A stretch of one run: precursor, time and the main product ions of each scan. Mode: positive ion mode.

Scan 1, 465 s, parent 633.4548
Big peaks, >20%: 633.4561
Small peaks, <5%: 133.0870	177.1137	188.1031	243.1319	265.1191	337.1059	337.2358	391.2863	630.2402	630.3821	630.4407	631.3436	631.4467

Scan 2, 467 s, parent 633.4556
Big peaks, >20%: 633.4560
Small peaks, <5%: 133.0867	144.0792	177.1142	265.1143	266.1195	311.2557	333.1949	337.1016	391.2859	591.3735	630.3868	631.3579	631.4437

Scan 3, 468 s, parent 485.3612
Big peaks, >20%: 482.3159	482.8175	483.3206	485.3584
Mid-size peaks, 5-20%: 89.0601	265.1175	482.3673	483.8134
Small peaks, <5%: 133.0860	187.1533	221.1292	321.2766

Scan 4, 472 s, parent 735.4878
Big peaks, >20%: 735.4874
Small peaks, <5%: 337.1058	677.4788	732.4977	733.4576	733.5023

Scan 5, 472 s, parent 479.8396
Big peaks, >20%: 89.0587	95.0868	133.0869	165.0921	177.1152	179.0725	477.3120
Mid-size peaks, 5-20%: 81.0716	119.0852	151.0738	329.2026	418.2697	441.1536	478.3058

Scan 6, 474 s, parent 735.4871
Big peaks, >20%: 735.4873
Small peaks, <5%: 133.0873	337.1111	401.2660	539.2631	677.4761	732.5004	733.4939

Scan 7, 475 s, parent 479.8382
Big peaks, >20%: 89.0599	133.0869	177.1125	477.2305	477.3026	477.3301	478.2248
Mid-size peaks, 5-20%: 85.1030	181.1246	311.1903	333.1814	451.3537	477.1826	478.2971

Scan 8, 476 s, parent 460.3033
Big peaks, >20%: 457.3512	458.3566	460.3033

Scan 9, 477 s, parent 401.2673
Big peaks, >20%: 399.3098	401.2679
Mid-size peaks, 5-20%: 311.2924	317.1998
Small peaks, <5%: 95.0854	113.0581	163.0776	299.1926	312.2997	398.3347

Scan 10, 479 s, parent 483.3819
Big peaks, >20%: 481.3591	483.3816
Mid-size peaks, 5-20%: 161.0318	480.3164	481.2730
Small peaks, <5%: 339.2288	480.2731

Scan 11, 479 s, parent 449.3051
Big peaks, >20%: 449.3041
Small peaks, <5%: 149.0144	163.1509	165.0925	166.0943	339.2190	377.2691	380.2780	447.2346	447.2911

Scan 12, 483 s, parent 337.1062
Big peaks, >20%: 337.1076
Mid-size peaks, 5-20%: 189.0086	319.1970	335.1838
Small peaks, <5%: 107.0855	130.9986	143.0033	149.0133	169.0145	179.0124	185.0122	203.0247	292.2675	320.2039

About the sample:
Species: Homo sapiens
Acquired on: impact
Run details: clinical group: healthy; method: C18 reverse phase, positive ESI, Bruker Maxis Impact; extract: methanol-water (1:1); material: feces
Data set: SEED Grants - - Fecal
Tags: GNPS, SEED Grants, Metabolomics, Fecal
